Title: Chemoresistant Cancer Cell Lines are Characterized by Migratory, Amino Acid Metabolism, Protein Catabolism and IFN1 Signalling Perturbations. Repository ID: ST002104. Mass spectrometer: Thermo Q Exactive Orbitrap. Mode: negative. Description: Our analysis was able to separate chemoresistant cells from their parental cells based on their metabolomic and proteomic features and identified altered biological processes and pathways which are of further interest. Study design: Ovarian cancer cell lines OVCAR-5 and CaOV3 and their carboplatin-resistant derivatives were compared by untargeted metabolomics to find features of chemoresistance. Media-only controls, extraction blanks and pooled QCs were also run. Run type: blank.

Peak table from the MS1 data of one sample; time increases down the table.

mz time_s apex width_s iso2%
390.6978 535 1.6e5 13 -
205.8058 536 3.0e5 30 -
228.9313 536 1.8e5 17 -
139.9505 536 1.6e5 14 -
114.8883 536 1.3e5 5 -
203.8027 537 2.9e5 18 -
234.7737 537 1.9e5 9 -
160.9493 537 1.3e5 10 -
139.0068 538 2.4e5 51 -
180.8640 538 1.7e5 53 -
203.8141 539 4.0e5 31 -
390.6652 539 2.6e5 67 -
385.7218 539 1.6e5 27 -
124.9051 539 1.5e5 23 -
433.1399 539 1.5e5 21 -
307.7259 540 4.1e5 93 -
213.8381 540 1.6e5 15 -
116.9592 540 1.1e5 8 -
189.8370 541 1.5e5 12 -
475.6297 541 1.5e5 15 -
426.5617 542 1.8e5 13 -
292.0107 542 1.4e5 5 -
535.2890 543 1.7e5 14 -
282.8319 544 2.1e5 42 -
209.8371 544 1.6e5 8 -
204.8978 545 2.2e5 25 -
628.3532 545 2.1e5 22 -
483.5942 546 1.8e5 13 -
188.8288 546 1.7e5 26 -
143.1074 546 1.6e5 36 -
118.9015 546 1.6e5 12 -
549.2252 547 1.1e5 6 -
154.0870 547 1.0e5 6 -
213.7904 547 1.0e5 8 -
294.7992 548 3.5e5 15 -
187.8391 548 1.7e5 26 -
367.7290 548 1.5e5 31 -
205.8579 550 2.4e5 5 -
258.7985 550 1.1e5 14 -
205.8665 552 3.8e5 12 -
585.2037 552 2.5e5 28 -
216.7840 552 2.0e5 7 -
303.7915 552 1.2e5 15 -
473.6326 553 1.1e5 5 -
219.8637 553 1.0e5 5 -
91.0399 553 1.0e5 11 -
226.7989 554 2.2e5 81 -
299.7957 554 2.1e5 24 -
265.1474 554 2.0e5 5 -
115.0398 554 1.2e5 6 -
128.0351 555 4.4e5 246 -
141.9493 555 1.5e5 6 -
121.9306 555 1.5e5 15 -
288.1564 556 2.2e5 9 -
160.9491 556 1.4e5 8 -
138.9260 556 1.4e5 22 -
176.8603 556 1.3e5 12 -
363.7329 556 1.3e5 9 -
292.0104 557 1.6e5 13 -
280.7952 557 1.6e5 17 -
204.8293 557 1.5e5 8 -
186.8308 557 1.3e5 5 -
185.6071 558 2.4e5 10 -
228.9314 558 2.0e5 33 -
203.7970 558 1.7e5 14 -
159.0659 559 1.6e5 14 -
205.7942 560 1.8e5 15 -
225.1491 560 1.5e5 15 -
481.5952 561 1.8e5 12 -
294.1791 561 1.5e5 13 -
177.0919 562 1.9e5 19 -
187.8575 562 1.7e5 36 -
535.2889 562 1.5e5 14 -
376.7295 562 1.5e5 20 -
121.9306 563 1.7e5 18 -
235.1698 563 1.2e5 19 -
203.8082 564 2.1e5 18 -
327.6888 564 1.9e5 26 -
171.1024 564 1.4e5 12 -
312.0101 564 1.1e5 8 -
307.7609 565 2.2e5 39 -
232.7875 565 1.4e5 12 -
290.0128 566 3.1e5 119 -
292.8009 566 2.5e5 9 -
180.9177 566 1.8e5 6 -
173.0451 566 1.7e5 23 -
268.8709 566 1.4e5 11 -
374.7315 567 1.8e5 38 -
185.6068 568 1.5e5 6 -
394.6956 568 1.4e5 6 -
203.8141 570 4.0e5 6 -
212.8101 570 1.4e5 11 -
483.5938 571 2.6e5 15 -
367.7296 572 1.6e5 9 -
178.8581 573 1.1e5 6 -
212.8447 573 1.8e5 13 -
92.0674 573 1.5e5 19 -
392.6982 573 1.4e5 5 -
214.7865 573 1.3e5 11 -
228.2044 574 1.6e5 22 -
185.0815 574 1.2e5 5 -
204.8382 575 7.5e5 281 -
123.8968 575 2.1e5 119 -
585.2030 575 2.0e5 5 -
475.6302 575 1.9e5 8 -
222.8036 575 1.8e5 11 -
132.8612 576 1.3e5 5 -
116.9302 578 1.4e5 15 -
172.9576 578 1.0e5 9 -
414.6246 579 2.7e5 45 -
390.6652 579 2.2e5 19 -
426.5622 579 1.5e5 5 -
208.8336 580 3.9e5 9 -
139.9505 580 2.1e5 38 -
188.8289 580 1.9e5 23 -
481.5949 580 1.4e5 7 -
294.1794 581 1.6e5 13 -
203.8188 582 2.9e5 9 -
204.8979 582 1.8e5 15 -
290.0285 582 1.3e5 6 -
119.9432 582 1.2e5 10 -
374.7311 583 1.9e5 10 -
116.9595 583 1.3e5 6 -
107.9370 583 1.1e5 9 -
125.8929 583 1.2e5 22 -
138.9260 584 1.8e5 30 -
186.8311 584 1.3e5 17 -
205.8520 586 5.4e5 364 -
294.7993 586 3.8e5 22 -
292.8011 586 2.3e5 13 -
222.8037 586 2.2e5 38 -
189.8370 586 1.7e5 13 -
265.1474 586 1.5e5 32 -
121.9307 586 1.4e5 15 -
203.8538 587 4.4e5 381 -
205.7999 587 3.5e5 24 -
203.8026 587 3.1e5 24 -
309.1732 587 1.5e5 7 -
292.0106 587 1.4e5 8 -
171.1387 588 1.7e5 9 -
182.8498 589 1.5e5 11 -
205.8057 590 3.4e5 61 -
159.0660 591 1.6e5 7 -
212.8106 592 1.6e5 15 -
483.5941 593 1.6e5 17 -
116.9302 593 1.2e5 14 -
203.8596 594 2.4e5 18 -
628.3521 594 2.2e5 18 -
294.7100 594 1.9e5 23 -
124.9052 596 1.4e5 15 -
301.7935 597 1.6e5 18 -
115.0399 597 1.1e5 11 -
218.8583 598 2.6e5 40 -
91.0399 598 1.6e5 16 -
119.0347 598 1.0e5 12 -
117.0191 599 2.0e5 15 -
176.8603 599 1.7e5 43 -
265.1473 599 1.6e5 6 -
481.5963 599 1.3e5 8 -
284.8299 600 1.5e5 19 -
292.8010 601 2.4e5 8 -
121.0405 601 1.3e5 8 -
587.2014 602 1.8e5 21 -
280.7951 602 1.7e5 23 -
121.9307 603 1.6e5 16 -
282.8320 603 1.5e5 8 -
299.7951 603 1.3e5 14 -
121.0293 603 1.3e5 6 -
549.2264 604 1.2e5 7 -
312.0108 606 1.5e5 15 -
292.0106 607 1.9e5 19 -
143.1074 607 1.2e5 15 -
212.8106 608 1.7e5 25 -
187.8575 608 1.7e5 15 -
187.0607 608 1.2e5 9 -
141.9496 608 1.2e5 9 -
116.0715 609 4.1e5 35 -
294.7994 609 3.3e5 11 -
385.7219 609 1.8e5 12 -
359.6791 609 1.3e5 6 -
294.8194 610 1.6e5 13 -
367.7293 610 1.3e5 10 -
228.2045 611 1.5e5 17 -
267.7474 611 1.4e5 12 -
180.9180 613 1.3e5 5 -
585.2036 613 1.5e5 6 -
294.1791 613 1.2e5 9 -
95.9800 613 1.1e5 5 -
301.7935 614 1.2e5 8 -
121.0294 615 1.1e5 8 -
114.9048 616 2.9e5 17 -
292.8009 617 2.2e5 11 -
282.8321 617 1.6e5 28 -
121.0405 617 1.6e5 15 -
416.6221 617 1.4e5 7 -
118.9025 617 1.2e5 12 -
241.2171 617 1.1e5 9 -
205.8164 618 3.4e5 9 -
124.9052 618 1.8e5 40 -
453.3353 618 1.4e5 9 -
171.1026 618 1.4e5 11 -
173.0453 618 1.3e5 14 -
203.8141 619 4.0e5 29 -
485.5913 619 1.3e5 10 -
212.8616 620 1.8e5 63 -
363.7328 620 1.5e5 18 -
276.7136 620 1.2e5 5 -
172.9575 621 5.0e5 3 -
205.8117 622 5.0e5 148 -
265.1476 622 1.4e5 10 -
213.8379 622 1.4e5 5 -
187.8747 623 1.4e5 26 -
180.9176 624 1.3e5 5 -
226.7991 625 1.8e5 24 -
186.9053 625 1.5e5 25 -
292.0102 625 1.2e5 7 -
200.8272 627 1.2e5 12 -
171.1389 628 1.4e5 6 -
205.8677 629 4.3e5 15 -
327.6893 629 1.4e5 5 -
301.7935 629 1.4e5 18 -
171.1025 629 1.2e5 13 -
365.7311 630 2.1e5 96 -
410.5935 630 1.7e5 43 -
115.0397 630 1.2e5 7 -
388.6964 632 1.4e5 15 -
178.8577 632 1.3e5 59 -
213.8381 632 1.2e5 7 -
439.9658 632 1.1e5 5 -
185.6069 632 1.0e5 8 -
177.0918 633 1.4e5 6 -
587.2008 633 2.1e5 30 -
143.0347 633 2.0e5 52 -
204.8980 633 1.9e5 17 -
141.9494 633 1.5e5 14 -
143.1076 633 1.5e5 5 -
535.2898 633 1.2e5 13 -
481.5949 633 1.2e5 10 -
483.5933 634 1.3e5 19 -
116.9593 635 1.2e5 6 -
212.8447 636 1.7e5 6 -
284.8300 636 1.5e5 5 -
251.7797 636 1.2e5 12 -
585.2030 638 2.3e5 15 -
130.9310 638 1.6e5 34 -
92.0671 639 1.5e5 63 -
121.0405 639 1.1e5 10 -
176.8601 640 1.8e5 39 -
189.8371 640 1.6e5 47 -
206.8271 640 1.6e5 5 -
212.8616 640 1.5e5 5 -
138.9261 640 1.4e5 27 -
187.8575 640 1.4e5 28 -
116.9302 640 1.3e5 18 -
203.8023 641 3.7e5 24 -
205.7995 641 3.6e5 12 -
294.7094 641 2.4e5 10 -
263.7778 641 1.7e5 21 -
247.7836 641 1.4e5 9 -
180.8532 641 1.3e5 7 -
204.8293 641 1.2e5 8 -
296.7066 641 1.1e5 6 -
187.8750 642 1.4e5 10 -
171.1384 642 1.4e5 9 -
426.5615 642 1.2e5 20 -
203.8701 643 4.1e5 14 -
205.8688 643 3.8e5 21 -
296.8275 643 1.2e5 11 -
205.8117 643 4.2e5 5 -
170.9966 643 3.1e5 69 -
213.8381 643 1.7e5 9 -
154.9303 643 1.0e5 8 -
139.9505 644 2.5e5 32 -
327.6891 644 1.6e5 16 -
175.0607 645 1.3e5 11 -
187.8389 646 1.7e5 43 -
280.7951 647 2.0e5 15 -
159.0658 647 1.6e5 9 -
114.8875 647 1.6e5 6 -
222.8036 648 2.3e5 55 -
265.1474 648 1.7e5 31 -
307.7607 648 1.5e5 52 -
355.9846 648 1.5e5 14 -
216.8599 648 1.5e5 4 -
263.7774 648 1.4e5 6 -
385.7217 648 1.4e5 21 -
215.8356 650 1.1e5 6 -
103.9987 651 2.2e5 54 -
251.7800 652 1.8e5 51 -
292.0106 652 1.8e5 15 -
210.8631 652 1.7e5 28 -
269.7450 652 1.2e5 9 -
116.9304 652 1.2e5 14 -
388.6963 653 1.8e5 38 -
188.8288 653 1.6e5 25 -
119.9431 653 1.4e5 19 -
121.0292 653 1.2e5 21 -
235.1700 655 1.3e5 12 -
226.7991 656 1.4e5 12 -
92.0676 656 1.2e5 27 -
205.8116 657 4.5e5 91 -
203.8141 657 3.7e5 28 -
98.9666 660 5.1e5 165 -
587.2013 660 1.6e5 17 -
338.7139 661 1.8e5 19 -
173.0816 662 1.7e5 13 -
308.0145 662 1.3e5 7 -
212.8106 663 1.7e5 41 -
290.0284 663 1.4e5 13 -
205.8001 663 2.9e5 10 -
203.8027 663 2.6e5 9 -
410.5940 663 1.8e5 29 -
288.1563 663 1.7e5 9 -
187.8748 663 1.3e5 16 -
121.9306 663 1.3e5 25 -
222.8986 664 1.4e5 20 -
630.3504 665 1.8e5 45 -
218.8584 665 1.4e5 9 -
187.8575 665 1.2e5 20 -
116.9283 666 2.0e5 50 -
124.9051 667 2.0e5 18 -
180.8641 667 1.7e5 21 -
180.9177 667 1.6e5 4 -
212.8446 667 1.6e5 4 -
327.6891 667 1.4e5 27 -
496.5896 667 1.2e5 6 -
173.0452 667 1.1e5 23 -
117.0190 667 9.4e4 5 -
205.8058 668 2.4e5 20 -
585.2029 669 1.7e5 23 -
228.2045 669 1.6e5 19 -
188.8288 669 1.4e5 18 -
203.8187 670 3.1e5 16 -
205.8647 670 2.4e5 15 -
187.8389 670 1.8e5 7 -
204.8979 670 1.8e5 22 -
226.7990 670 1.8e5 18 -
365.7317 670 1.2e5 4 -
205.8162 671 3.9e5 68 -
563.5605 671 2.0e5 33 -
247.7835 671 1.7e5 23 -
172.9574 671 1.6e5 32 -
119.9431 671 1.3e5 17 -
206.9498 671 1.2e5 6 -
494.5917 672 2.2e5 8 -
632.3481 672 1.9e5 5 -
565.5591 672 1.5e5 15 -
213.8382 672 1.4e5 12 -
114.9097 672 1.3e5 10 -
245.9863 672 1.1e5 17 -
177.0918 673 1.8e5 38 -
171.1386 673 1.2e5 8 -
187.0973 673 4.6e5 60 -
157.1231 673 2.0e5 30 -
382.7013 674 2.3e5 55 -
146.0537 674 2.2e5 45 -
436.5500 674 2.0e5 8 -
426.5621 674 1.9e5 12 -
232.7874 674 1.8e5 15 -
587.1992 674 1.6e5 5 -
121.0292 674 1.4e5 14 -
172.0694 674 1.2e5 7 -
224.8977 674 1.2e5 8 -
114.9048 675 2.6e5 15 -
143.0347 675 1.9e5 137 -
265.1473 675 1.4e5 7 -
105.9389 675 1.3e5 5 -
535.2905 675 1.2e5 17 -
235.1694 675 1.2e5 7 -
626.3546 677 2.2e5 16 -
338.7138 677 1.4e5 6 -
286.8732 677 1.3e5 13 -
121.0405 677 1.3e5 8 -
216.8599 678 1.6e5 31 -
130.9309 679 1.7e5 32 -
228.2045 679 1.5e5 9 -
212.8617 679 1.5e5 5 -
284.8300 679 1.3e5 7 -
308.0149 680 1.4e5 12 -
119.9513 680 1.4e5 46 -
215.8356 680 1.4e5 13 -
204.9131 680 1.2e5 13 -
96.9271 680 1.1e5 5 -
210.8632 682 1.8e5 15 -
218.8583 682 1.5e5 8 -
118.9013 682 1.4e5 23 -
178.8571 682 1.2e5 10 -
95.9799 682 9.9e4 13 -
632.3475 683 1.4e5 10 -
137.9536 684 3.7e5 174 -
204.8979 684 1.6e5 14 -
205.8683 685 4.7e5 6 -
168.0498 685 3.6e5 137 -
741.5011 685 1.4e5 9 -
205.7996 686 3.7e5 12 -
203.8596 686 2.2e5 21 -
294.7090 686 2.1e5 15 -
390.6651 686 1.9e5 23 -
232.7247 686 1.9e5 7 -
114.8880 686 1.8e5 6 -
